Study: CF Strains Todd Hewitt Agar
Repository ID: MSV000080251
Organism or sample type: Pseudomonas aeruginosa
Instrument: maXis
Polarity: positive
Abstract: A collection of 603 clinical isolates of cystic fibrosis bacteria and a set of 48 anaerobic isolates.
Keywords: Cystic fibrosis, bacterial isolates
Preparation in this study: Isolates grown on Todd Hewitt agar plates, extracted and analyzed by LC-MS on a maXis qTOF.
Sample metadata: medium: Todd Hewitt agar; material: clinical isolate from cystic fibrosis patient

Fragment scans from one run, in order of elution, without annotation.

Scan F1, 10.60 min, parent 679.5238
1) 679.514(29)
2) 677.474(19)
3) 677.403(43)
4) 676.464(19)
5) 621.415(26)
6) 607.388(30)
7) 466.338(19)
8) 465.338(19)
9) 437.341(19)
10) 391.258(100)

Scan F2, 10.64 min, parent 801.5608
1) 801.564(100)
2) 797.588(19)
3) 719.498(18)
4) 607.473(21)
5) 311.109(17)
6) 297.120(16)
7) 294.183(17)
8) 249.112(19)
9) 118.090(16)
10) 86.109(17)

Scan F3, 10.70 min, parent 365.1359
1) 276.085(82)
2) 223.120(79)
3) 198.182(74)
4) 184.170(71)
5) 183.190(69)
6) 172.036(74)
7) 147.117(96)
8) 122.105(79)
9) 112.115(75)
10) 97.101(100)

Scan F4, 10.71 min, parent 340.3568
1) 340.356(100)
2) 338.348(33)
3) 320.087(21)
4) 296.295(21)
5) 196.905(21)
6) 140.912(20)
7) 130.123(23)
8) 91.059(24)
9) 88.073(20)
10) 80.947(20)

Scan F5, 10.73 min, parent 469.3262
1) 469.323(100)
2) 467.540(25)
3) 467.371(30)
4) 467.308(22)
5) 466.527(18)
6) 410.993(19)
7) 330.172(30)
8) 242.959(21)
9) 183.183(17)
10) 170.997(17)

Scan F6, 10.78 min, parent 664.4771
1) 664.479(100)
2) 662.494(73)
3) 661.470(7)
4) 553.355(12)
5) 552.347(29)
6) 551.372(10)
7) 550.373(13)
8) 493.327(7)
9) 447.325(10)
10) 260.129(6)

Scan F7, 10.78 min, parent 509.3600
1) 509.361(100)
2) 507.332(23)
3) 469.326(14)
4) 398.233(14)
5) 397.237(32)
6) 356.192(8)
7) 324.195(13)
8) 285.108(12)
9) 167.069(7)
10) 142.013(8)

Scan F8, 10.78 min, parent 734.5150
1) 734.521(100)
2) 732.496(9)
3) 730.968(10)
4) 622.400(12)
5) 590.524(10)
6) 492.332(9)
7) 402.914(9)
8) 376.182(10)
9) 348.178(9)
10) 90.050(9)

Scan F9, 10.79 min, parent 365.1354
1) 349.316(69)
2) 348.173(69)
3) 247.245(69)
4) 193.102(70)
5) 183.184(100)
6) 166.159(72)
7) 117.066(70)
8) 111.117(83)
9) 95.090(69)
10) 86.060(58)

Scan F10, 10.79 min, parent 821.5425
1) 821.538(100)
2) 819.520(22)
3) 818.646(16)
4) 818.546(18)
5) 817.573(24)
6) 761.516(14)
7) 760.505(13)
8) 593.452(14)
9) 325.132(12)
10) 117.092(14)

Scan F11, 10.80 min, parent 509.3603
1) 509.360(100)
2) 507.326(35)
3) 469.337(22)
4) 459.439(10)
5) 398.240(19)
6) 397.234(54)
7) 285.112(13)
8) 283.262(11)
9) 257.310(9)
10) 134.018(10)

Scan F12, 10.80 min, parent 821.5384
1) 821.543(100)
2) 819.643(19)
3) 819.522(30)
4) 818.653(15)
5) 818.569(33)
6) 817.562(28)
7) 761.508(16)
8) 737.497(11)
9) 440.310(12)
10) 115.076(11)

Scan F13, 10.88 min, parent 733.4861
1) 733.482(100)
2) 731.509(17)
3) 730.540(20)
4) 730.518(11)
5) 617.501(14)
6) 587.496(11)
7) 469.357(11)
8) 206.141(17)
9) 186.119(11)
10) 157.120(17)

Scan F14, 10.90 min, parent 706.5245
1) 706.525(100)
2) 703.514(18)
3) 702.503(13)
4) 595.402(21)
5) 594.402(26)
6) 482.276(18)
7) 352.136(13)
8) 333.952(7)
9) 324.146(8)
10) 306.137(14)

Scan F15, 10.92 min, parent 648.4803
1) 648.471(51)
2) 490.357(42)
3) 406.219(38)
4) 378.223(100)
5) 304.152(33)
6) 287.144(35)
7) 286.140(36)
8) 226.121(34)
9) 217.126(38)
10) 190.124(46)

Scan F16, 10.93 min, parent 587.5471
1) 587.547(100)
2) 585.483(14)
3) 525.344(11)
4) 435.318(9)
5) 401.262(8)
6) 391.223(8)
7) 343.197(10)
8) 322.694(8)
9) 292.235(12)
10) 279.195(9)

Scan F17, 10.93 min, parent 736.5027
1) 736.505(57)
2) 735.001(12)
3) 734.513(100)
4) 733.989(38)
5) 733.490(61)
6) 732.533(12)
7) 673.463(17)
8) 279.088(29)
9) 237.076(15)
10) 211.096(12)

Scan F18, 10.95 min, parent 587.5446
1) 587.548(100)
2) 585.470(13)
3) 583.878(10)
4) 479.292(11)
5) 381.291(9)
6) 380.756(12)
7) 371.269(9)
8) 311.290(10)
9) 284.950(10)
10) 186.909(10)

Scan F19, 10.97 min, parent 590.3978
1) 588.883(24)
2) 588.613(22)
3) 588.550(90)
4) 588.402(19)
5) 587.622(13)
6) 587.550(100)
7) 249.152(13)
8) 186.119(24)
9) 175.132(16)
10) 175.029(13)

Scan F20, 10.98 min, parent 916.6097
1) 916.607(100)
2) 914.588(18)
3) 913.697(13)
4) 856.590(18)
5) 781.161(10)
6) 701.442(11)
7) 601.405(11)
8) 420.935(10)
9) 376.170(13)
10) 293.204(11)

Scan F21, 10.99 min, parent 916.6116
1) 916.607(100)
2) 914.600(18)
3) 912.642(16)
4) 912.608(13)
5) 858.583(13)
6) 856.609(12)
7) 378.184(17)
8) 309.236(12)
9) 233.156(12)
10) 131.031(13)

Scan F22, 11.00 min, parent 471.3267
1) 471.331(100)
2) 469.355(11)
3) 468.211(11)
4) 402.665(11)
5) 385.000(12)
6) 190.017(11)
7) 184.887(12)
8) 175.105(12)
9) 150.182(11)
10) 150.092(11)

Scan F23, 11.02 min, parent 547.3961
1) 547.393(100)
2) 545.372(36)
3) 339.243(38)
4) 316.178(35)
5) 298.274(38)
6) 264.237(44)
7) 203.180(37)
8) 176.069(37)
9) 133.089(36)
10) 98.923(38)

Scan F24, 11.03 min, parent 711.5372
1) 711.539(100)
2) 499.347(12)
3) 442.310(12)
4) 439.284(16)
5) 336.145(12)
6) 266.138(13)
7) 243.101(13)
8) 210.076(14)
9) 198.120(13)
10) 142.122(12)

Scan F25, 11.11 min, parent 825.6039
1) 825.597(100)
2) 823.568(95)
3) 822.542(62)
4) 486.353(42)
5) 477.316(62)
6) 352.175(59)
7) 334.228(42)
8) 334.164(68)
9) 284.117(55)
10) 283.119(78)

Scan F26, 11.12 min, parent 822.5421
1) 822.542(100)
2) 820.588(39)
3) 819.665(28)
4) 819.607(29)
5) 819.528(26)
6) 464.296(32)
7) 462.280(28)
8) 352.172(36)
9) 283.119(30)
10) 247.836(26)

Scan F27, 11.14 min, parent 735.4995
1) 735.500(100)
2) 733.542(21)
3) 733.486(39)
4) 732.531(10)
5) 731.522(20)
6) 675.485(8)
7) 257.099(14)
8) 240.094(19)
9) 239.090(60)
10) 193.084(9)

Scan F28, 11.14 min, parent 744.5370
1) 744.537(100)
2) 742.522(21)
3) 633.424(4)
4) 632.409(5)
5) 630.399(4)
6) 521.284(4)
7) 515.351(4)
8) 335.220(3)
9) 308.144(4)
10) 175.132(3)

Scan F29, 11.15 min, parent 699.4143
1) 699.412(100)
2) 697.633(7)
3) 696.651(7)
4) 664.949(7)
5) 367.808(5)
6) 295.848(5)
7) 215.151(7)
8) 164.007(5)
9) 120.965(5)
10) 100.087(6)

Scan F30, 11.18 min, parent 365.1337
1) 265.784(80)
2) 251.148(69)
3) 232.086(77)
4) 227.946(71)
5) 220.098(69)
6) 184.171(79)
7) 183.179(72)
8) 180.911(100)
9) 161.016(73)
10) 101.056(85)

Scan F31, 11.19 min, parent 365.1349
1) 363.353(54)
2) 349.319(100)
3) 324.367(66)
4) 319.769(46)
5) 316.953(52)
6) 299.191(56)
7) 284.293(47)
8) 256.268(56)
9) 252.877(48)
10) 183.183(56)

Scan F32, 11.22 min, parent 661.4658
1) 661.464(100)
2) 659.511(15)
3) 658.502(14)
4) 603.461(11)
5) 549.345(16)
6) 478.325(11)
7) 477.319(25)
8) 438.240(11)
9) 377.188(11)
10) 295.183(13)

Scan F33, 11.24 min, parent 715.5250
1) 715.523(100)
2) 713.430(15)
3) 669.454(14)
4) 661.352(21)
5) 660.355(45)
6) 604.401(16)
7) 589.464(19)
8) 575.501(21)
9) 444.773(14)
10) 164.009(24)

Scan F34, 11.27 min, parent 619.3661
1) 619.368(100)
2) 617.581(22)
3) 617.456(29)
4) 616.588(24)
5) 384.226(15)
6) 341.103(15)
7) 316.151(16)
8) 250.114(16)
9) 176.070(16)
10) 157.081(19)

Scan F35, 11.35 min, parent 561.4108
1) 561.412(96)
2) 559.683(17)
3) 559.515(100)
4) 559.375(42)
5) 555.248(16)
6) 450.291(16)
7) 449.285(23)
8) 337.159(16)
9) 282.278(18)
10) 97.067(15)

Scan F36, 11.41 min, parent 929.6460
1) 929.638(100)
2) 870.628(17)
3) 869.620(22)
4) 267.035(14)
5) 200.121(13)
6) 175.151(14)
7) 118.084(12)
8) 117.090(26)
9) 99.082(13)
10) 87.047(14)

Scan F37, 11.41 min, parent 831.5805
1) 831.581(100)
2) 829.689(29)
3) 829.573(73)
4) 828.570(55)
5) 827.601(23)
6) 774.554(21)
7) 773.521(27)
8) 497.233(22)
9) 393.257(22)
10) 337.127(23)

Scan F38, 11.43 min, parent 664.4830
1) 664.480(14)
2) 662.467(45)
3) 661.464(100)
4) 603.464(11)
5) 601.444(14)
6) 551.347(11)
7) 491.333(11)
8) 489.324(12)
9) 227.090(16)
10) 225.075(26)

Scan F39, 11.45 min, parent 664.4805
1) 664.481(31)
2) 662.465(66)
3) 661.464(100)
4) 660.505(13)
5) 603.451(15)
6) 601.444(25)
7) 550.338(14)
8) 549.337(19)
9) 227.089(12)
10) 225.074(47)

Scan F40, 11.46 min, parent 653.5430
1) 546.379(29)
2) 545.362(18)
3) 544.358(97)
4) 433.236(17)
5) 432.236(31)
6) 265.126(14)
7) 264.123(100)
8) 262.103(20)
9) 225.074(24)
10) 192.139(17)

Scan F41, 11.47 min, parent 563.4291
1) 563.429(100)
2) 561.412(11)
3) 561.323(46)
4) 560.529(11)
5) 515.327(10)
6) 451.302(19)
7) 437.895(9)
8) 339.176(11)
9) 310.313(13)
10) 282.280(11)

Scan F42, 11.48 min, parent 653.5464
1) 546.371(15)
2) 544.362(56)
3) 320.112(11)
4) 282.134(28)
5) 265.126(20)
6) 264.123(100)
7) 263.110(13)
8) 262.112(17)
9) 225.076(21)
10) 190.125(12)

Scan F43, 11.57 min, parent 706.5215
1) 706.524(100)
2) 604.453(17)
3) 595.441(16)
4) 594.451(19)
5) 594.399(36)
6) 447.330(21)
7) 397.311(15)
8) 380.238(18)
9) 260.163(24)
10) 87.042(18)

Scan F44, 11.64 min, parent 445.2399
1) 445.239(100)
2) 443.330(20)
3) 443.240(15)
4) 400.249(18)
5) 399.236(26)
6) 199.101(16)
7) 183.067(18)
8) 176.067(28)
9) 160.030(16)
10) 158.965(16)

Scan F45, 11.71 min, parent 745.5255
1) 745.517(100)
2) 716.452(15)
3) 688.510(18)
4) 570.380(18)
5) 387.246(15)
6) 341.314(15)
7) 306.209(15)
8) 278.136(20)
9) 264.159(20)
10) 242.206(18)

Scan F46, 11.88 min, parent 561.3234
1) 559.516(66)
2) 559.430(20)
3) 559.379(100)
4) 558.508(23)
5) 515.310(34)
6) 491.128(18)
7) 431.255(14)
8) 361.227(18)
9) 281.298(17)
10) 117.090(19)

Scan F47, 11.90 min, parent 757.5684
1) 757.568(100)
2) 755.409(10)
3) 734.504(12)
4) 645.439(13)
5) 302.139(10)
6) 256.157(9)
7) 250.090(12)
8) 214.158(11)
9) 200.124(10)
10) 157.098(10)

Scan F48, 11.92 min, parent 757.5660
1) 757.566(100)
2) 755.560(6)
3) 755.481(7)
4) 702.509(5)
5) 645.432(6)
6) 584.435(6)
7) 426.065(5)
8) 299.059(7)
9) 206.147(4)
10) 87.042(4)

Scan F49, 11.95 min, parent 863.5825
1) 863.588(100)
2) 861.572(47)
3) 860.619(22)
4) 859.625(12)
5) 765.062(12)
6) 735.575(12)
7) 362.945(12)
8) 311.117(15)
9) 186.120(14)
10) 158.965(13)

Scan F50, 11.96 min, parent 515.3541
1) 515.353(100)
2) 513.415(18)
3) 513.332(25)
4) 443.759(16)
5) 385.166(16)
6) 252.878(14)
7) 243.943(16)
8) 240.959(14)
9) 219.127(14)
10) 90.978(15)

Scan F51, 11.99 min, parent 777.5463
1) 777.547(100)
2) 775.536(92)
3) 774.504(13)
4) 665.422(24)
5) 521.403(15)
6) 422.282(13)
7) 391.255(14)
8) 242.284(13)
9) 131.037(13)
10) 117.092(22)

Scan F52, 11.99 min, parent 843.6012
1) 843.609(100)
2) 841.819(8)
3) 841.652(9)
4) 784.576(18)
5) 783.583(8)
6) 761.595(9)
7) 761.491(9)
8) 553.376(9)
9) 487.308(11)
10) 311.151(10)

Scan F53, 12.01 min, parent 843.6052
1) 843.606(100)
2) 783.572(10)
3) 649.473(10)
4) 524.244(17)
5) 419.224(8)
6) 261.161(10)
7) 244.163(11)
8) 229.148(10)
9) 201.123(9)
10) 159.143(9)

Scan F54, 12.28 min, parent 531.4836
1) 531.486(100)
2) 461.268(17)
3) 260.922(12)
4) 254.077(13)
5) 241.100(13)
6) 185.883(14)
7) 158.965(18)
8) 135.000(13)
9) 105.002(12)
10) 90.976(14)

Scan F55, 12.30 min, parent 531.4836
1) 531.483(100)
2) 529.407(17)
3) 505.751(14)
4) 397.135(15)
5) 242.955(14)
6) 200.959(17)
7) 192.037(16)
8) 179.180(14)
9) 176.067(24)
10) 90.973(13)

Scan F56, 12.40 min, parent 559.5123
1) 559.514(100)
2) 557.488(26)
3) 557.432(34)
4) 515.311(28)
5) 388.244(21)
6) 226.951(20)
7) 218.914(18)
8) 216.931(33)
9) 198.134(23)
10) 162.050(19)

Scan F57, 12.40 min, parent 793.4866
1) 793.488(37)
2) 791.564(100)
3) 790.570(50)
4) 789.553(17)
5) 618.437(15)
6) 548.391(13)
7) 506.299(14)
8) 420.879(12)
9) 195.151(12)
10) 186.124(26)

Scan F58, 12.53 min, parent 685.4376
1) 685.438(100)
2) 683.425(50)
3) 644.353(37)
4) 579.407(36)
5) 577.373(43)
6) 241.074(97)
7) 221.044(64)
8) 197.082(62)
9) 169.054(44)
10) 86.098(37)

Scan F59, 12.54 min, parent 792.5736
1) 792.578(33)
2) 790.573(100)
3) 789.555(89)
4) 731.552(19)
5) 729.528(20)
6) 678.453(19)
7) 662.463(21)
8) 312.051(28)
9) 210.772(20)
10) 90.977(19)

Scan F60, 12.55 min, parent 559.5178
1) 557.486(100)
2) 557.375(81)
3) 521.277(70)
4) 487.533(69)
5) 425.197(68)
6) 373.159(69)
7) 359.135(76)
8) 296.332(68)
9) 262.986(68)
10) 158.962(76)

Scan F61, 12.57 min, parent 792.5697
1) 792.567(57)
2) 790.574(100)
3) 789.550(82)
4) 788.592(26)
5) 737.634(18)
6) 617.403(19)
7) 420.990(18)
8) 397.102(20)
9) 263.089(20)
10) 247.123(18)

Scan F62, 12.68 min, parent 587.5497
1) 587.549(100)
2) 585.881(17)
3) 584.384(16)
4) 456.358(16)
5) 438.288(14)
6) 381.850(14)
7) 311.283(15)
8) 261.223(14)
9) 226.956(16)
10) 216.920(23)

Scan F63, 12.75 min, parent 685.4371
1) 685.434(100)
2) 683.598(25)
3) 683.431(41)
4) 584.403(21)
5) 409.771(16)
6) 243.955(17)
7) 189.129(19)
8) 177.107(17)
9) 134.980(15)
10) 87.044(25)

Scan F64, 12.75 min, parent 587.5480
1) 587.547(100)
2) 410.899(20)
3) 282.284(20)
4) 226.947(29)
5) 199.138(17)
6) 186.997(20)
7) 158.988(21)
8) 158.963(25)
9) 120.998(17)
10) 90.981(17)

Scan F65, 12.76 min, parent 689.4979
1) 689.495(100)
2) 687.451(30)
3) 686.442(20)
4) 579.375(25)
5) 577.372(18)
6) 461.192(19)
7) 385.181(17)
8) 169.085(17)
9) 168.065(17)
10) 82.943(17)

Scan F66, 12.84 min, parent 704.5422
1) 704.535(63)
2) 462.284(39)
3) 435.290(35)
4) 434.287(60)
5) 350.156(62)
6) 322.162(100)
7) 305.160(28)
8) 304.154(55)
9) 286.142(45)
10) 190.123(30)

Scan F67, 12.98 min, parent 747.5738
1) 747.570(100)
2) 745.564(21)
3) 713.420(24)
4) 598.427(17)
5) 537.397(21)
6) 417.257(17)
7) 220.134(20)
8) 167.975(19)
9) 137.108(18)
10) 90.064(16)

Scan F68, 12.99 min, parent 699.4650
1) 697.642(94)
2) 629.042(69)
3) 462.289(100)
4) 397.248(71)
5) 362.921(82)
6) 357.332(83)
7) 332.148(68)
8) 319.074(69)
9) 226.947(68)
10) 224.971(68)

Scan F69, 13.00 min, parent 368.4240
1) 368.424(100)
2) 352.268(3)
3) 325.327(8)
4) 324.326(4)
5) 227.953(3)
6) 189.949(3)
7) 156.926(3)
8) 109.102(3)
9) 97.104(4)
10) 77.109(3)

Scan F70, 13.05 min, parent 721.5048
1) 719.567(15)
2) 718.557(12)
3) 686.442(9)
4) 685.607(8)
5) 685.437(100)
6) 551.323(15)
7) 495.277(9)
8) 495.264(9)
9) 226.949(8)
10) 200.949(10)

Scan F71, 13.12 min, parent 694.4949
1) 664.455(31)
2) 663.451(62)
3) 607.391(100)
4) 553.339(26)
5) 552.337(29)
6) 551.497(33)
7) 551.326(54)
8) 550.494(30)
9) 496.260(29)
10) 495.265(53)

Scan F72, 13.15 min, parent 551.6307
1) 551.627(100)
2) 470.411(24)
3) 446.274(28)
4) 383.185(27)
5) 372.317(23)
6) 313.177(22)
7) 262.969(25)
8) 210.061(27)
9) 161.055(22)
10) 103.903(28)

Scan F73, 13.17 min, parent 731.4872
1) 728.471(3)
2) 689.442(7)
3) 688.441(17)
4) 687.439(75)
5) 686.436(100)
6) 685.438(7)
7) 590.515(3)
8) 589.522(4)
9) 362.930(3)
10) 226.950(5)

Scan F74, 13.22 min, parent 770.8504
1) 685.437(18)
2) 446.829(19)
3) 430.913(19)
4) 362.925(63)
5) 298.025(19)
6) 226.951(100)
7) 216.926(19)
8) 195.001(21)
9) 158.964(21)
10) 111.069(16)

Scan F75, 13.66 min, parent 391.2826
1) 389.251(15)
2) 380.866(16)
3) 322.855(17)
4) 321.885(16)
5) 306.912(16)
6) 289.888(15)
7) 230.961(17)
8) 220.901(17)
9) 150.029(17)
10) 149.023(100)
